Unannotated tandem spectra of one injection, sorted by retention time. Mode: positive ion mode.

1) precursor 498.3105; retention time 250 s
STRONG, > 30 %: 130.0519; 147.0790; 169.1370; 197.1326; 296.2034; 342.1884; 395.2738
MEDIUM, 5–30 %: 70.0665; 84.0460; 86.0979; 120.0828; 126.0568; 167.1214; 184.1428; 195.1165; 198.1359; 217.1383; 245.1331; 260.1663; 294.1874; 297.2066; 343.1923; 367.2791; 393.2585; 396.2770; 427.2799; 455.2752; 492.3280

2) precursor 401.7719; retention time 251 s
STRONG, > 30 %: 110.0731; 223.1601; 251.1557
MEDIUM, 5–30 %: 70.0664; 86.0979; 111.0757; 132.1045; 138.0676; 166.0642; 178.1373; 183.1532; 206.1344; 211.1486; 224.1633; 252.1579; 330.1996; 348.2124
WEAK, ≤ 5 %: 179.1404; 229.1583; 234.1293; 319.2191; 324.2351; 364.2422

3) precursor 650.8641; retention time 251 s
STRONG, > 30 %: 136.0781; 155.0845; 183.1525; 212.1068; 217.1378; 219.1380; 235.1487; 245.1331; 263.1441; 299.1408; 337.2300; 365.2263; 413.2125; 430.2385; 609.3505
MEDIUM, 5–30 %: 132.1040; 184.1106; 202.0858; 252.1385; 338.2334; 360.2006; 366.2286; 367.2044; 399.2095; 412.2282; 431.2427; 581.3549; 610.3555

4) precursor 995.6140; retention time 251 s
STRONG, > 30 %: 601.3467; 602.3495; 995.6135
MEDIUM, 5–30 %: 197.1327; 296.2029; 395.2736; 492.3278; 603.3524; 700.4175
WEAK, ≤ 5 %: 455.2754; 849.5393

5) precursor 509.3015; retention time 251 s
STRONG, > 30 %: 169.1357; 197.1316
MEDIUM, 5–30 %: 70.0675; 120.0835; 126.0239; 130.0524; 147.0816; 170.1385; 171.1476; 198.1276; 211.1553; 260.1646; 296.2017; 335.2427; 346.2405; 353.2551; 382.1795; 395.2731; 449.2687; 481.2560; 495.2667; 496.2814
WEAK, ≤ 5 %: 86.0967; 136.0775; 177.1284; 285.1294; 307.2451; 460.2651

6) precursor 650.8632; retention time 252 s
STRONG, > 30 %: 136.0774; 155.0836; 183.1537; 212.1072; 217.1373; 219.1386; 235.1475; 245.1332; 252.1393; 263.1443; 337.2303; 365.2249; 413.2111; 430.2385; 609.3505
MEDIUM, 5–30 %: 70.0663; 132.1039; 184.1116; 202.0867; 240.1760; 299.1417; 333.1847; 338.2326; 360.1993; 399.2110; 412.2273; 431.2404; 581.3560

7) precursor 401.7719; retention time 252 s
STRONG, > 30 %: 110.0726; 223.1594; 251.1547
MEDIUM, 5–30 %: 70.0670; 86.0983; 111.0763; 138.0685; 166.0643; 178.1359; 183.1518; 206.1331; 211.1480; 224.1627; 229.1586; 233.1446; 234.1289; 252.1568; 330.1990; 348.2107; 364.2416
WEAK, ≤ 5 %: 184.1559; 235.1241; 245.1899; 261.1371; 319.2141; 365.2422; 376.2080

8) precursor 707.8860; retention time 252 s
STRONG, > 30 %: 136.0777; 159.0935; 249.1644; 256.1498; 284.1446; 303.1021; 320.1300; 417.1865
MEDIUM, 5–30 %: 70.0665; 86.0971; 101.0738; 125.0736; 155.0839; 183.1530; 186.0898; 211.1476; 268.1721; 277.1583; 292.1355; 351.2087; 368.2382; 405.2188; 418.1879; 462.2425; 495.3048; 531.2333; 644.3865; 672.3851

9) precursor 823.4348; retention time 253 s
STRONG, > 30 %: 159.1159; 295.1471; 323.1780; 392.2005; 395.2361; 410.2100; 473.2205; 578.2930; 578.7892; 640.3796; 775.4027
MEDIUM, 5–30 %: 120.0827; 187.1128; 226.1222; 231.1746; 278.1553; 296.1635; 313.1560; 393.2017; 455.1932; 473.7205; 526.2812; 627.3225; 641.3815; 673.3525; 740.7112; 766.4012; 775.9059

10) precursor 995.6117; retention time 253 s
STRONG, > 30 %: 601.3457; 602.3470; 995.6104
MEDIUM, 5–30 %: 197.1328; 296.2028; 395.2763; 492.3263; 603.3557; 700.4133
WEAK, ≤ 5 %: 169.1351; 342.1882; 367.2784; 393.2587; 455.2748; 701.4233; 850.5435

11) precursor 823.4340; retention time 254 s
STRONG, > 30 %: 120.0828; 187.1110; 295.1461; 296.1671; 323.1790; 392.2003; 395.2359; 410.2119; 473.2206; 578.2923; 640.3759; 775.4047; 775.9069
MEDIUM, 5–30 %: 159.1155; 212.1432; 226.1230; 231.1743; 278.1545; 393.2049; 455.1953; 473.7227; 491.2710; 526.2802; 578.7935; 583.2552; 626.8182; 641.3808; 725.8710

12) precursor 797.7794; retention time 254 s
STRONG, > 30 %: 230.1187; 235.1485; 337.2299; 340.1674; 365.2273; 391.2410; 409.2550; 453.2550; 656.3741; 657.3755
MEDIUM, 5–30 %: 136.0771; 183.1517; 212.1083; 217.1371; 226.1232; 231.1016; 245.1338; 248.1281; 263.1432; 299.1413; 308.2018; 349.1815; 360.1978; 454.2538; 537.3158; 609.3505; 610.3522; 638.3577

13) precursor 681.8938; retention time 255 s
STRONG, > 30 %: 229.1590
MEDIUM, 5–30 %: 110.0727; 171.0791; 189.0903; 217.0855; 230.1629; 251.1553; 316.1563
WEAK, ≤ 5 %: 70.0664; 183.1526; 223.1593; 365.2016; 445.2013; 494.2441; 559.2491; 593.3148; 607.3265; 672.3323

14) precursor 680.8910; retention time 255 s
STRONG, > 30 %: 229.1591
MEDIUM, 5–30 %: 110.0724; 171.0781; 189.0906; 217.0854; 230.1624; 251.1535; 316.1567
WEAK, ≤ 5 %: 70.0671; 159.0940; 183.1532; 223.1596; 343.1695; 365.2013; 445.2025; 466.2523; 494.2451; 559.2469; 593.3124; 672.3362

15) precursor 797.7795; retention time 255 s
STRONG, > 30 %: 226.1236; 230.1176; 235.1484; 337.2300; 340.1690; 365.2257; 409.2545; 453.2535; 609.3516; 656.3737; 657.3757
MEDIUM, 5–30 %: 183.1520; 212.1085; 217.1375; 231.1012; 245.1336; 248.1286; 263.1437; 281.1304; 299.1411; 308.2016; 349.1810; 366.2277; 391.2427; 454.2563; 537.3119; 638.3638; 639.3514

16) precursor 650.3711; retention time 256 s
STRONG, > 30 %: 302.1560
MEDIUM, 5–30 %: 86.0985; 101.0724; 136.0775; 155.0847; 183.1515; 188.0741; 205.1028; 211.1488; 228.1394; 240.1759; 249.1647; 268.1703; 277.1629; 283.1478; 292.1329; 303.1571; 310.2190; 340.1378; 351.2102; 367.2435; 368.2405; 379.2037; 382.1476; 396.2346; 405.2186; 478.2786; 495.3028

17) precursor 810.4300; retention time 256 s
STRONG, > 30 %: 136.0772; 175.0934; 183.1530; 203.0893; 211.1475; 217.1365; 235.1492; 245.1331; 284.1448; 316.1746; 355.1851; 376.2292; 403.2098; 468.2691; 641.6708; 808.4517
MEDIUM, 5–30 %: 120.0837; 256.1500; 263.1438; 337.2310; 365.2266; 607.3542; 607.8534; 618.3751; 620.8442; 621.3405; 641.3484; 779.3975

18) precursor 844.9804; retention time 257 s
STRONG, > 30 %: 183.1528; 211.1488; 216.1027; 217.0860; 217.1371; 234.1131; 242.1550; 557.3414; 615.3428; 615.8424; 809.3960
MEDIUM, 5–30 %: 86.0976; 136.0770; 235.1497; 245.1325; 263.1434; 324.2339; 330.1735; 347.2015; 452.2959; 558.3433; 566.8141; 671.8862; 672.3870; 728.4308; 728.9318; 792.9603; 844.9832

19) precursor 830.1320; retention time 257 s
STRONG, > 30 %: 116.0723; 217.1247; 226.1234; 235.1474; 263.1440; 308.2029; 337.2313; 340.1685; 365.2251; 391.2423; 409.2525; 453.2547; 537.3141; 609.3518; 638.3619; 753.4294; 754.4324
MEDIUM, 5–30 %: 136.0776; 230.1187; 245.1337; 281.1306; 454.2534; 519.3033; 594.3402; 610.3610; 620.3528; 639.3646; 735.4174

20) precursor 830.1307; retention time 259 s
STRONG, > 30 %: 116.0724; 217.1238; 226.1222; 230.1179; 235.1477; 245.1327; 263.1432; 281.1288; 299.1404; 308.2034; 337.2296; 340.1689; 365.2259; 391.2426; 409.2542; 453.2527; 537.3105; 609.3508; 638.3598; 753.4293; 754.4291
MEDIUM, 5–30 %: 86.0985; 136.0787; 183.1526; 425.2581; 454.2497; 594.3367; 735.4144

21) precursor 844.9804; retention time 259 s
STRONG, > 30 %: 136.0776; 155.0840; 183.1520; 211.1470; 216.1019; 217.0870; 217.1369; 234.1118; 235.1483; 242.1546; 245.1324; 263.1443; 337.2317; 347.2012; 557.3391; 674.0269
MEDIUM, 5–30 %: 324.2316; 615.3422; 615.8447; 671.8839; 673.6931; 674.3572; 728.9298; 755.0679; 755.4020; 810.4046; 827.9260; 828.4203

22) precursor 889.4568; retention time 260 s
STRONG, > 30 %: 323.1763; 392.2005; 395.2344; 410.2108; 640.3811
MEDIUM, 5–30 %: 120.0820; 136.0768; 159.1154; 181.1000; 187.1102; 231.1732; 278.1571; 292.1332; 295.1479; 313.1556; 421.1800; 491.2739; 526.2830; 543.3223; 572.2545; 572.7529; 641.3800; 677.3229; 677.8298; 815.8960; 874.4396; 874.9424; 875.4435

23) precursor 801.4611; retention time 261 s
STRONG, > 30 %: 337.2574; 462.2738; 463.2787
MEDIUM, 5–30 %: 147.0789; 177.1146; 183.1512; 208.0672; 209.1350; 211.1516; 217.0862; 260.1654; 319.2447; 338.2583; 340.1623; 464.2867; 470.3126; 480.2862; 481.2949; 498.2953; 500.2222; 516.1958; 520.2811; 534.1997; 538.2947; 554.2473; 560.2762; 570.2335; 615.8492

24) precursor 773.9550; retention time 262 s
STRONG, > 30 %: 462.2734
MEDIUM, 5–30 %: 337.2570; 338.2594; 463.2770; 464.2744; 480.2841; 481.2882; 498.2958
WEAK, ≤ 5 %: 319.2465; 499.2990; 516.3055

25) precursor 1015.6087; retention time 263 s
STRONG, > 30 %: 462.2731; 480.2854
MEDIUM, 5–30 %: 337.2566; 463.2767; 464.2780; 481.2878; 498.2964; 499.3001; 516.3077
WEAK, ≤ 5 %: 338.2602

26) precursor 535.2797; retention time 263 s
STRONG, > 30 %: 148.0051; 337.2563; 462.2732; 463.2766
MEDIUM, 5–30 %: 126.0229; 208.0657; 213.1660; 227.1468; 227.1820; 319.2455; 338.2614; 395.2609; 413.2726; 464.2761; 480.2838; 484.2551; 485.2586; 500.2198; 502.2664; 518.2324; 520.2767
WEAK, ≤ 5 %: 159.1187; 199.1495; 209.1346; 359.2367; 377.2521; 501.2275; 503.2693

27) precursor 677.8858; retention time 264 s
STRONG, > 30 %: 150.0600; 171.1515; 199.1471; 227.1063; 342.1871; 455.2726; 583.3329
MEDIUM, 5–30 %: 72.0821; 120.0817; 172.1549; 195.1161; 197.1311; 199.1104; 200.1498; 217.1360; 228.1098; 245.1322; 249.1302; 298.2174; 326.1766; 358.2177; 427.2782; 456.2759; 472.2981; 475.2292; 486.2784; 555.3369; 584.3350

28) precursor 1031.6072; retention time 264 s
STRONG, > 30 %: 462.2749; 480.2860; 498.2968
MEDIUM, 5–30 %: 337.2581; 463.2781; 464.2761; 481.2890; 499.2993; 516.3071; 1031.6068
WEAK, ≤ 5 %: 482.2867; 517.3093

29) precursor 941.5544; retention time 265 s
STRONG, > 30 %: 136.0778; 292.1346; 421.1803; 941.5538
MEDIUM, 5–30 %: 169.1362; 181.1000; 197.1321; 211.1479; 231.1742; 258.1127; 275.1070; 293.1374; 310.2188; 324.2342; 422.1832; 441.3152; 615.8848; 616.3825; 617.3055; 730.3908; 730.9661; 731.4680; 731.9688; 825.9703; 826.4707; 826.9718; 882.5112; 883.0125

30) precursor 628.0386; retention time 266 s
STRONG, > 30 %: 86.0978; 136.0773; 169.1364; 181.1005; 183.1523; 231.1735; 292.1352; 421.1794
MEDIUM, 5–30 %: 70.0659; 118.0878; 137.0800; 197.1317; 211.1489; 258.1135; 264.1400; 275.1080; 293.1376; 310.2217; 342.2466; 343.1681; 422.1835; 507.3021; 507.8001; 510.8127; 565.3213; 593.3143; 594.3235; 617.3057

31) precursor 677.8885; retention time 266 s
STRONG, > 30 %: 150.0597; 171.1515; 199.1121; 199.1469; 227.1072; 342.1898; 455.2755; 583.3365
MEDIUM, 5–30 %: 70.0679; 86.0985; 120.0818; 169.1368; 172.1581; 197.1313; 200.1504; 217.1378; 245.1336; 249.1312; 298.2169; 326.1752; 427.2783; 456.2766; 472.2983; 475.2368; 486.2791; 554.2575; 554.3400; 584.3363

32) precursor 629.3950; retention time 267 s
STRONG, > 30 %: 110.0729; 183.1527; 211.1481; 342.2460; 343.1689; 565.3214; 593.3161
MEDIUM, 5–30 %: 70.0664; 86.0975; 201.1272; 223.1598; 229.1233; 245.1910; 251.1556; 343.2480; 353.7054; 365.2009; 402.2326; 428.2597; 444.7785; 456.2549; 458.7757; 461.2957; 478.2867; 507.3018; 507.8058; 566.3231; 594.3188

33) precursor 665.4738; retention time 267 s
STRONG, > 30 %: 183.1529; 211.1482; 342.2460; 665.4734
MEDIUM, 5–30 %: 184.1561; 212.1512; 245.1909; 306.2234; 324.2350; 343.2487; 421.2898; 455.3328; 534.3762; 552.3870
WEAK, ≤ 5 %: 70.0663; 86.0975; 308.2029; 325.2387; 506.3802

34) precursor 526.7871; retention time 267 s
STRONG, > 30 %: 120.0826; 166.0893; 217.1377; 219.1532; 227.1073; 245.1334
MEDIUM, 5–30 %: 70.0662; 72.0821; 121.0854; 141.1042; 169.1001; 199.1115; 218.1410; 220.1566; 228.1102; 246.1366; 247.1488; 248.1521; 265.1598; 296.1660; 316.1717; 318.1878; 326.1783; 374.1785; 415.2408; 471.2331; 472.2378; 491.2630

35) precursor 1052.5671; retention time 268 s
STRONG, > 30 %: 326.1779; 491.2604; 735.3863; 736.3895; 1052.5674
MEDIUM, 5–30 %: 217.1377; 227.1071; 245.1334; 247.1488; 265.1601; 316.1722; 318.1877; 415.2425; 471.2335; 473.2490; 492.2633; 534.3188; 562.3135; 570.3033; 571.3065; 638.3309; 641.3413; 737.3918; 788.4133; 806.4248; 807.4278; 887.4848; 888.4875

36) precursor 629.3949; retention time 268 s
STRONG, > 30 %: 110.0729; 183.1527; 211.1484; 342.2452; 343.1688; 565.3201; 593.3164
MEDIUM, 5–30 %: 70.0663; 86.0982; 132.1035; 184.1557; 201.1275; 223.1601; 229.1230; 245.1902; 251.1554; 343.2491; 344.1726; 353.7044; 365.2010; 402.2315; 444.7789; 456.2542; 478.2860; 507.3035; 507.8049; 566.3259; 594.3185

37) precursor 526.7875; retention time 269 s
STRONG, > 30 %: 120.0825; 166.0887; 217.1377; 219.1533; 227.1069; 245.1331
MEDIUM, 5–30 %: 70.0663; 72.0814; 121.0862; 141.1047; 169.0995; 199.1117; 218.1413; 220.1577; 228.1096; 246.1360; 247.1487; 265.1605; 316.1711; 318.1887; 326.1787; 374.1786; 415.2419; 471.2337; 472.2373
WEAK, ≤ 5 %: 298.1796; 300.1737; 491.2650

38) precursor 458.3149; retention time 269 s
STRONG, > 30 %: 251.1547; 364.2420; 376.2054
MEDIUM, 5–30 %: 70.0662; 86.0979; 110.0729; 132.1043; 166.0642; 178.1359; 183.1522; 211.1478; 223.1596; 234.1279; 252.1579; 261.1389; 279.1507; 365.2441; 377.2099
WEAK, ≤ 5 %: 138.0676; 184.1559; 207.1637; 233.1444; 245.1903; 324.2347; 342.2448; 346.2317; 348.2102; 433.3016

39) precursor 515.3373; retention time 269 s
STRONG, > 30 %: 110.0731; 183.1523; 347.1893; 365.2005; 478.2863
MEDIUM, 5–30 %: 70.0665; 86.0974; 132.1040; 200.1437; 211.1487; 223.1592; 233.1449; 245.1916; 251.1553; 261.1392; 279.1508; 288.1765; 342.2454; 348.1841; 366.2033; 392.2378; 393.2440; 450.2947; 461.2927; 462.2715; 479.2893; 489.2921
WEAK, ≤ 5 %: 138.0670

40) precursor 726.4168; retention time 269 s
STRONG, > 30 %: 169.1363; 197.1319; 199.1111; 227.1071; 296.2026; 326.1779; 395.2737; 475.2311; 583.3353
MEDIUM, 5–30 %: 150.0606; 228.1104; 242.1542; 245.1330; 249.1311; 295.1944; 297.2054; 342.1874; 367.2771; 396.2786; 425.2736; 427.2800; 455.2753; 456.2769; 472.3013; 476.2359; 492.3274; 555.3385; 584.3390

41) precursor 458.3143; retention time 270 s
STRONG, > 30 %: 251.1551; 364.2427; 376.2059
MEDIUM, 5–30 %: 70.0663; 86.0980; 110.0725; 132.1038; 166.0639; 178.1369; 183.1517; 184.1549; 211.1471; 223.1584; 234.1283; 252.1579; 261.1407; 279.1501; 365.2458; 377.2099; 432.3052
WEAK, ≤ 5 %: 138.0670; 224.1639; 233.1431; 235.1311; 245.1899; 319.2189; 346.2330; 433.3023

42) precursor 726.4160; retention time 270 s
STRONG, > 30 %: 169.1362; 197.1324; 199.1122; 227.1060; 296.2036; 326.1760; 342.1870; 395.2735; 455.2739; 475.2315; 583.3348
MEDIUM, 5–30 %: 70.0670; 101.0727; 120.0826; 150.0605; 228.1102; 245.1347; 249.1325; 295.1942; 297.2030; 367.2780; 427.2778; 456.2759; 472.3009; 476.2354; 492.3276; 555.3392; 584.3392

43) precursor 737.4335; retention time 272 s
STRONG, > 30 %: 183.1522; 211.1484; 217.0856; 342.2456
MEDIUM, 5–30 %: 70.0667; 110.0728; 171.0799; 184.1555; 189.0908; 212.1497; 245.1899; 251.1552; 316.1565; 343.2482; 365.1988; 405.2032; 445.2022; 461.2960; 461.7438; 494.2431; 510.2713; 559.2457; 566.8118; 567.3160; 607.3308; 615.3411; 615.8438; 672.3324

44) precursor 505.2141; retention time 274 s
STRONG, > 30 %: 329.1790; 355.2695; 505.2157
MEDIUM, 5–30 %: 151.0786; 179.0541; 199.0251; 330.1844; 337.2628; 356.2718; 363.1580; 373.2896; 481.2557
WEAK, ≤ 5 %: 147.1177; 162.0256; 199.1466; 213.1665; 245.1625; 395.2753

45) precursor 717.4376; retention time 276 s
STRONG, > 30 %: 169.1364; 197.1319; 199.1099; 227.1072; 296.2030; 326.1774; 342.1888; 395.2736; 455.2716; 457.2726; 583.3341
MEDIUM, 5–30 %: 86.0965; 132.1037; 228.1113; 231.1754; 295.1963; 297.2044; 327.1801; 343.1889; 358.2182; 367.2777; 396.2779; 427.2806; 456.2763; 458.2775; 492.3290; 555.3395; 584.3330

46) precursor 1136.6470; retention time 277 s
STRONG, > 30 %: 601.3472; 602.3484
MEDIUM, 5–30 %: 147.0786; 260.1659; 342.1880; 455.2738; 504.2913; 603.3528; 638.3622; 700.4178; 887.9858; 888.4831; 1032.6276
WEAK, ≤ 5 %: 130.0513; 245.1331; 296.2024; 427.2808; 456.2779; 933.5595; 1033.6333

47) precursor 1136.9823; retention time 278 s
STRONG, > 30 %: 601.3461; 602.3480
MEDIUM, 5–30 %: 147.0786; 260.1659; 342.1873; 455.2748; 504.2914; 603.3494; 638.3640; 700.4108; 887.9828; 888.4850; 1032.6320; 1033.6327
WEAK, ≤ 5 %: 197.1308; 217.1375; 245.1319; 296.2019; 427.2765; 456.2746; 933.5604

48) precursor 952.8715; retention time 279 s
STRONG, > 30 %: 227.1059; 315.1709; 326.1783; 342.1879; 453.2554; 455.2748; 475.2313; 476.2329; 583.3320; 584.3362; 638.3595; 767.4211
MEDIUM, 5–30 %: 150.0609; 197.1321; 199.1120; 202.0846; 249.1327; 296.2020; 340.1645; 367.2730; 537.3107; 555.3424; 639.3678; 750.3832; 768.4236; 809.4344; 834.4878; 933.5610

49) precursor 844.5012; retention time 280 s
STRONG, > 30 %: 183.1530; 187.1473; 211.1480; 215.1427; 342.2445
MEDIUM, 5–30 %: 110.0730; 188.1516; 212.1512; 216.1436; 245.1900; 251.1555; 316.1921; 343.2487; 431.2231; 502.2949; 512.2786; 530.2895; 552.3854; 607.3329; 673.8793; 674.3806; 778.9500; 779.4554; 809.3956; 844.5004
WEAK, ≤ 5 %: 86.0981; 217.0871; 461.2975

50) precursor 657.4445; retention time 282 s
STRONG, > 30 %: 159.0945; 227.1797; 272.1805; 300.1755; 413.2629
MEDIUM, 5–30 %: 160.0982; 187.0904; 199.1842; 273.1839; 301.1783; 414.2616; 431.2712; 526.3481
WEAK, ≤ 5 %: 86.0982; 132.0840; 141.1040; 228.1814; 245.1902; 255.1537; 368.2393; 432.2717; 527.3578; 657.4426

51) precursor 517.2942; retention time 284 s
STRONG, > 30 %: 463.2604; 464.2621
MEDIUM, 5–30 %: 145.1066; 148.0066; 159.1196; 199.1496; 211.1516; 213.1682; 227.1507; 319.2473; 337.2594; 353.1486; 369.1770; 462.2782; 465.2616; 481.2716
WEAK, ≤ 5 %: 120.0811; 133.1020; 161.1347; 175.1543; 185.1344; 215.1814; 227.1820; 228.1839; 320.2535; 338.2672; 367.1587; 484.2440

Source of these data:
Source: Mus musculus
MS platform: impact
Preparation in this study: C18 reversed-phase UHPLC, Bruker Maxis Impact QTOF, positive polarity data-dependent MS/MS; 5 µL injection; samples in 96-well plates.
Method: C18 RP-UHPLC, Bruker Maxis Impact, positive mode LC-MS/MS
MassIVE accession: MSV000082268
